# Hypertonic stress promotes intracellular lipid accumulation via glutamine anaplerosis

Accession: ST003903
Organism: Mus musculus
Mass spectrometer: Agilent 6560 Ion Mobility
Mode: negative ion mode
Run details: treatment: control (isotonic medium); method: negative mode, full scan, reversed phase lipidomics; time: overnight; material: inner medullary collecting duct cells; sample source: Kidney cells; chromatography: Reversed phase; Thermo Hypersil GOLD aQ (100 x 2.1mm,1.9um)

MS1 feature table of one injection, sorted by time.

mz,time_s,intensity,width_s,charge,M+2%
915.0563,573,8.1e3,98,-,-
355.2845,573,8.0e3,38,-,-
973.0606,573,7.7e3,226,-,-
967.0587,573,7.7e3,201,-,-
762.5077,573,7.6e3,7,-,-
1270.7593,574,1.9e4,6,1,-
1253.7688,574,1.6e4,6,1,-
265.1474,574,1.3e4,5,-,-
155.0712,574,1.3e4,14,-,-
459.2277,574,1.3e4,11,-,-
431.2280,574,1.3e4,10,-,-
367.0090,574,1.1e4,271,-,-
625.0319,574,1.1e4,107,-,-
489.2717,574,1.1e4,11,-,-
541.0248,574,1.1e4,325,-,-
693.0363,574,1.1e4,230,-,-
677.0335,574,1.0e4,247,-,-
799.0460,574,1.0e4,240,-,-
621.0324,574,1.0e4,322,-,-
387.2012,574,9.9e3,13,-,-
553.0238,574,9.9e3,128,-,-
846.5847,574,9.8e3,17,1,-
397.2064,574,9.7e3,8,-,-
917.5386,574,9.7e3,7,-,-
747.0417,574,9.6e3,320,-,-
329.1598,574,9.6e3,31,-,-
713.0377,574,9.5e3,319,-,-
111.0447,574,9.3e3,19,-,-
445.2422,574,9.2e3,8,-,-
403.1962,574,9.0e3,10,-,-
875.0522,574,9.0e3,240,-,-
666.5101,574,9.0e3,78,-,-
873.0511,574,8.8e3,240,-,-
345.1551,574,8.7e3,8,-,-
845.0497,574,8.7e3,156,-,-
853.0503,574,8.7e3,241,-,-
843.0495,574,8.4e3,242,-,-
1144.9253,574,8.4e3,150,-,-
813.0475,574,8.4e3,317,-,-
859.0504,574,8.4e3,163,-,-
863.0523,574,8.3e3,319,-,-
461.2365,574,8.1e3,10,-,-
869.0517,574,8.1e3,320,-,-
953.0591,574,8.1e3,155,-,-
1009.0643,574,8.0e3,159,-,-
943.0581,574,7.9e3,248,-,-
899.0546,574,7.9e3,243,-,-
927.0573,574,7.8e3,239,-,-
987.0617,574,7.8e3,263,-,-
1011.0641,574,7.7e3,149,-,-
947.0583,574,7.7e3,262,-,-
287.1163,574,7.7e3,8,-,-
939.0578,574,7.7e3,320,-,-
349.0067,575,1.2e4,313,-,-
643.0330,575,1.2e4,319,-,-
517.0193,575,1.2e4,157,-,-
633.0318,575,1.1e4,320,-,-
641.0325,575,1.1e4,325,-,-
139.0067,575,1.1e4,8,-,-
491.0186,575,1.1e4,324,-,-
553.4814,575,1.1e4,14,-,-
599.0268,575,1.1e4,238,-,-
707.0383,575,1.1e4,319,-,-
711.0373,575,1.0e4,308,-,-
725.0391,575,1.0e4,320,-,-
753.0430,575,1.0e4,242,-,-
521.0217,575,1.0e4,283,-,-
719.0397,575,1.0e4,142,-,-
701.0381,575,9.9e3,321,-,-
807.0461,575,9.5e3,252,-,-
885.0530,575,9.3e3,241,-,-
761.0427,575,9.3e3,318,-,-
699.0374,575,9.2e3,317,-,-
841.0489,575,8.8e3,239,-,-
795.0455,575,8.7e3,255,-,-
833.0488,575,8.7e3,263,-,-
829.0492,575,8.7e3,324,-,-
199.0009,575,8.7e3,99,-,-
887.0529,575,8.6e3,246,-,-
871.0519,575,8.5e3,324,-,-
883.0529,575,8.4e3,283,-,-
879.0532,575,8.3e3,319,-,-
903.0547,575,8.2e3,244,-,-
265.0089,575,8.2e3,117,-,-
895.0540,575,8.1e3,281,-,-
475.2547,575,8.1e3,4,-,-
951.0586,575,8.0e3,266,-,-
941.0581,575,8.0e3,318,-,-
1017.0640,575,7.8e3,148,-,-
299.1491,575,7.7e3,25,-,-
371.2059,575,7.7e3,7,-,-
671.0364,576,1.2e4,264,-,-
609.0298,576,1.1e4,324,-,-
723.0391,576,1.1e4,316,-,-
733.0405,576,1.1e4,280,-,-
679.0347,576,1.1e4,122,-,-
637.0318,576,1.0e4,233,-,-
589.0293,576,1.0e4,301,-,-
805.0458,576,1.0e4,245,-,-
717.0407,576,1.0e4,263,-,-
727.0380,576,9.9e3,318,-,-
703.0393,576,9.9e3,245,-,-
865.0515,576,9.8e3,260,-,-
617.0295,576,9.6e3,333,-,-
785.0454,576,9.3e3,308,-,-
893.0540,576,9.2e3,245,-,-
857.0504,576,9.1e3,245,-,-
791.0441,576,9.0e3,322,-,-
817.0482,576,8.7e3,304,-,-
127.0398,576,8.7e3,26,-,-
921.0564,576,8.7e3,242,-,-
867.0517,576,8.4e3,260,-,-
891.0529,576,8.3e3,319,-,-
215.0919,576,8.2e3,20,-,-
317.1595,576,8.1e3,72,-,-
965.0588,576,7.7e3,110,-,-
937.0569,576,7.7e3,153,-,-
559.0262,577,1.1e4,156,-,-
443.0159,577,1.1e4,157,-,-
663.0324,577,1.0e4,325,-,-
739.0410,577,1.0e4,321,-,-
673.0316,577,9.5e3,10,-,-
837.0485,577,9.2e3,227,-,-
923.0558,577,8.8e3,160,-,-
847.0503,577,8.5e3,255,-,-
931.0574,577,8.1e3,252,-,-
917.0556,577,7.7e3,242,-,-
471.0158,578,1.1e4,242,-,-
513.0209,578,1.1e4,322,-,-
531.0211,578,1.1e4,210,-,-
645.0306,578,1.1e4,319,-,-
573.0270,578,1.1e4,318,-,-
567.0238,578,1.0e4,338,-,-
347.0093,578,1.0e4,12,-,-
771.0437,578,9.4e3,206,-,-
296.9972,578,9.2e3,11,-,-
511.0227,579,1.1e4,328,-,-
295.0065,579,9.6e3,10,-,-
825.0482,579,9.5e3,300,-,-
809.0459,579,9.4e3,99,-,-
793.0454,579,9.2e3,322,-,-
731.0401,579,9.0e3,307,-,-
971.0603,579,7.9e3,241,-,-
527.0227,580,1.2e4,321,-,-
543.0254,580,1.1e4,323,-,-
571.0267,580,9.3e3,181,-,-
214.9950,581,8.6e3,147,-,-
202.9946,581,7.6e3,92,-,-
254.9974,582,9.6e3,16,-,-
337.0271,582,9.6e3,12,-,-
251.0025,582,9.4e3,38,-,-
371.0096,583,1.2e4,254,-,-
264.9913,583,1.0e4,15,-,-
198.9999,584,7.9e3,21,-,-
791.4858,585,2.3e4,18,1,-
601.0287,585,1.1e4,320,-,-
337.0001,585,1.1e4,12,-,-
477.0193,585,1.1e4,290,-,-
279.0027,585,1.0e4,171,-,-
239.0586,585,8.9e3,8,-,-
170.9874,585,8.0e3,238,-,-
305.0051,586,1.1e4,16,-,-
808.5352,586,7.9e3,18,-,-
260.9966,586,7.6e3,53,-,-
387.0141,587,1.1e4,93,-,-
219.0036,587,8.7e3,67,-,-
637.0346,587,8.3e3,14,-,-
166.9936,588,8.3e3,90,-,-
242.9909,589,1.3e4,20,-,-
337.0070,589,1.1e4,26,-,-
244.9966,589,1.1e4,45,-,-
427.0127,589,1.0e4,10,-,-
267.0059,589,9.4e3,12,-,-
266.9878,589,9.2e3,12,-,-
469.0193,590,1.2e4,299,-,-
754.5019,590,1.2e4,9,1,-
283.0034,590,1.2e4,50,-,-
304.9970,590,1.1e4,21,-,-
273.0108,590,1.1e4,8,-,-
222.9987,590,9.0e3,118,-,-
255.0037,590,8.6e3,11,-,-
226.9963,591,1.4e4,215,-,-
369.0035,591,1.3e4,42,-,-
276.9959,591,1.3e4,68,-,-
224.9982,591,1.2e4,223,-,-
297.0016,591,1.1e4,25,-,-
491.0217,591,9.7e3,9,-,-
220.9846,591,8.9e3,179,-,-
355.0143,592,1.3e4,14,-,-
216.9928,592,1.0e4,9,-,-
295.0024,593,1.0e4,30,-,-
305.0201,593,8.7e3,21,-,-
738.5068,593,8.7e3,7,-,-
270.9987,594,7.8e3,4,-,-
262.9930,596,1.0e4,12,-,-
820.5684,598,1.6e4,15,1,-
818.5514,603,8.9e3,18,-,-
309.0004,606,1.6e4,230,-,-
846.5842,606,1.5e4,21,1,-
717.5132,606,1.5e4,7,1,-
817.5016,606,1.4e4,18,1,-
241.0074,606,1.3e4,88,-,-
273.0093,606,1.1e4,8,-,-
335.0027,606,1.1e4,16,-,-
283.0042,606,1.0e4,9,-,-
266.9878,606,8.8e3,15,-,-
255.0046,606,8.6e3,8,-,-
525.0237,607,1.1e4,325,-,-
264.9912,608,1.2e4,35,-,-
353.0076,608,1.2e4,211,-,-
463.0170,609,1.1e4,267,-,-
270.9984,610,8.2e3,13,-,-
267.0059,611,8.5e3,15,-,-
419.0136,612,1.2e4,83,-,-
244.9961,612,9.5e3,21,-,-
577.5188,612,9.3e3,12,-,-
754.5017,612,7.9e3,10,-,-
369.0008,613,1.2e4,14,-,-
720.4799,613,9.9e3,21,-,-
879.5017,613,9.6e3,8,-,-
844.5701,613,8.8e3,35,-,-
867.5173,613,8.3e3,11,-,-
242.9904,614,1.2e4,20,-,-
271.0031,614,8.7e3,9,-,-
369.0324,614,8.5e3,36,-,-
611.0298,615,1.2e4,313,-,-
780.5175,615,1.1e4,24,-,-
399.0116,616,1.2e4,322,-,-
445.0156,616,1.2e4,302,-,-
305.0049,616,1.2e4,14,-,-
411.0119,616,1.1e4,86,-,-
265.0085,616,8.6e3,21,-,-
774.5283,616,7.6e3,26,-,-
311.2951,617,2.1e4,7,-,-
363.0085,617,1.3e4,324,-,-
274.9978,617,1.2e4,64,-,-
263.0015,617,1.0e4,11,-,-
767.4867,617,8.7e3,20,-,-
335.0053,618,1.1e4,175,-,-
537.0217,618,1.1e4,252,-,-
250.9941,618,8.8e3,6,-,-
423.0107,619,1.4e4,321,-,-
675.0357,619,1.1e4,326,-,-
255.0046,619,9.7e3,13,-,-
915.5975,620,2.0e4,7,1,-
1191.7683,620,1.5e4,7,1,-
317.0039,620,1.3e4,113,-,-
565.0251,620,1.2e4,249,-,-
303.0033,620,1.1e4,59,-,-
321.0074,620,1.1e4,136,-,-
245.0022,620,8.5e3,9,-,-
473.0148,621,1.2e4,236,-,-
242.9874,621,1.2e4,9,-,-
843.5186,621,7.9e3,21,-,-
244.9848,622,9.7e3,11,-,-
304.9969,622,9.6e3,11,-,-
347.0077,622,9.3e3,37,-,-
251.0028,622,8.7e3,17,-,-
323.0094,623,1.8e4,288,-,-
280.9996,623,1.4e4,177,-,-
162.9824,623,1.1e4,89,-,-
212.9974,623,9.5e3,77,-,-
381.0086,624,1.2e4,151,-,-
327.0038,624,9.9e3,82,-,-
228.9909,624,8.9e3,246,-,-
538.4911,624,8.3e3,16,-,-
292.9981,624,7.9e3,20,-,-
443.0161,627,1.1e4,67,-,-
233.0037,627,8.4e3,95,-,-
521.4923,628,1.0e4,11,-,-
283.0023,628,9.9e3,23,-,-
311.0044,628,8.3e3,59,-,-
905.5169,629,1.9e4,9,1,-
259.0009,629,1.7e4,225,-,-
579.0266,629,1.2e4,324,-,-
369.0093,629,1.2e4,11,-,-
593.0293,629,1.1e4,325,-,-
419.0168,629,1.1e4,5,-,-
798.5269,629,1.1e4,10,-,-
271.0042,629,1.0e4,10,-,-
218.9983,629,8.8e3,7,-,-
292.9959,629,8.4e3,10,-,-
720.4797,630,2.1e4,10,1,-
782.5322,630,1.1e4,10,1,-
457.0156,630,1.1e4,111,-,-
262.9933,630,9.4e3,8,-,-
805.4881,630,9.3e3,29,-,-
762.5079,630,7.6e3,9,-,-
395.0099,631,1.2e4,69,-,-
591.0289,631,1.1e4,322,-,-
298.9947,632,1.1e4,6,-,-
295.0032,632,1.0e4,35,-,-
206.9880,632,8.4e3,26,-,-
363.3264,633,1.1e4,7,-,-
901.0547,633,8.8e3,242,-,-
341.0049,634,1.9e4,281,-,-
385.0105,634,1.1e4,164,-,-
305.0092,634,1.1e4,8,-,-
254.9932,635,1.1e4,11,-,-
270.9983,635,9.5e3,8,-,-
271.0170,635,7.9e3,8,-,-
267.0048,637,1.1e4,24,-,-
294.9982,637,9.6e3,23,-,-
678.4712,638,9.5e3,8,-,-
734.4803,639,1.2e4,15,1,-
218.9877,639,8.6e3,43,-,-
331.0026,640,1.3e4,92,-,-
264.9920,640,1.1e4,16,-,-
517.0195,640,1.0e4,85,-,-
260.9983,640,8.5e3,12,-,-
499.0185,641,1.1e4,323,-,-
315.0067,641,1.1e4,154,-,-
365.0099,641,1.0e4,20,-,-
794.5463,641,9.0e3,10,-,-
389.0093,642,1.2e4,330,-,-
186.9993,642,1.0e4,231,-,-
738.5071,642,7.7e3,13,-,-
269.0014,643,1.5e4,321,-,-
313.0058,643,1.2e4,121,-,-
845.5858,643,9.2e3,7,1,-
680.4134,643,7.9e3,6,-,-
650.4032,644,1.2e4,9,-,-
483.0100,645,1.2e4,8,-,-
305.0062,645,1.2e4,10,-,-
257.0031,646,1.2e4,325,-,-
379.0086,646,1.2e4,187,-,-
557.0264,646,1.1e4,323,-,-
405.0144,647,1.7e4,303,-,-
417.0125,648,1.2e4,139,-,-
409.0105,648,1.0e4,157,-,-
266.9984,648,9.6e3,29,-,-
270.9978,648,8.2e3,9,-,-
373.0098,649,1.7e4,322,-,-
383.0117,649,1.5e4,263,-,-
273.0096,649,1.2e4,32,-,-
403.0117,649,1.1e4,176,-,-
349.0063,649,1.1e4,21,-,-
461.0184,649,1.0e4,292,-,-
393.0100,649,1.0e4,78,-,-
231.0035,649,1.0e4,33,-,-
214.9946,649,9.0e3,18,-,-
291.0058,650,1.9e4,227,-,-
467.0160,650,1.2e4,345,-,-
651.0330,650,1.2e4,245,-,-
325.0014,650,1.2e4,146,-,-
531.0210,650,1.1e4,81,-,-
507.0217,650,1.1e4,102,-,-
443.0164,650,1.1e4,29,-,-
639.0336,650,1.0e4,318,-,-
365.0140,650,1.0e4,7,-,-
883.5236,650,9.9e3,12,-,-
571.0276,650,9.6e3,52,-,-
789.0448,650,9.5e3,80,-,-
265.0090,650,8.2e3,9,-,-
194.9894,651,1.5e4,93,-,-
242.9891,651,1.3e4,35,-,-
387.0140,651,1.2e4,65,-,-
427.0151,651,1.1e4,236,-,-
305.0205,651,1.0e4,11,-,-
855.0497,651,8.5e3,318,-,-
210.9994,651,7.9e3,89,-,-
357.0041,652,1.5e4,148,-,-
239.0589,652,1.2e4,6,-,-
361.0090,652,1.2e4,293,-,-
613.0284,652,1.0e4,85,-,-
407.0124,652,1.0e4,9,-,-
235.0001,652,8.3e3,140,-,-
538.4910,652,8.3e3,14,-,-
207.0049,652,7.7e3,51,-,-
261.0003,652,7.6e3,15,-,-
451.0159,653,1.2e4,251,-,-
209.0031,653,1.2e4,326,-,-
477.0189,653,1.2e4,50,-,-
421.0128,653,1.2e4,263,-,-
273.0152,653,1.1e4,10,-,-
369.0330,653,9.3e3,35,-,-
898.5592,654,1.7e4,8,1,-
401.0095,654,1.5e4,206,-,-
487.0189,654,1.4e4,324,-,-
501.0208,654,1.2e4,106,-,-
419.0132,654,1.2e4,34,-,-
479.0205,654,1.1e4,364,-,-
347.0048,654,9.8e3,8,-,-
292.9990,654,9.8e3,34,-,-
307.0029,654,1.5e4,245,-,-
355.0128,654,1.5e4,242,-,-
433.0136,654,1.4e4,348,-,-
754.5021,654,1.2e4,10,1,-
345.0078,654,1.2e4,156,-,-
283.0046,654,1.1e4,15,-,-
407.0096,654,1.1e4,101,-,-
343.0052,654,1.1e4,86,-,-
489.0181,654,9.8e3,101,-,-
216.9910,654,8.9e3,119,-,-
240.9901,654,8.3e3,15,-,-
391.0063,656,1.5e4,326,-,-
301.0046,656,1.4e4,150,-,-
289.0070,656,1.3e4,328,-,-
335.0060,656,1.2e4,37,-,-
583.0279,656,1.1e4,326,-,-
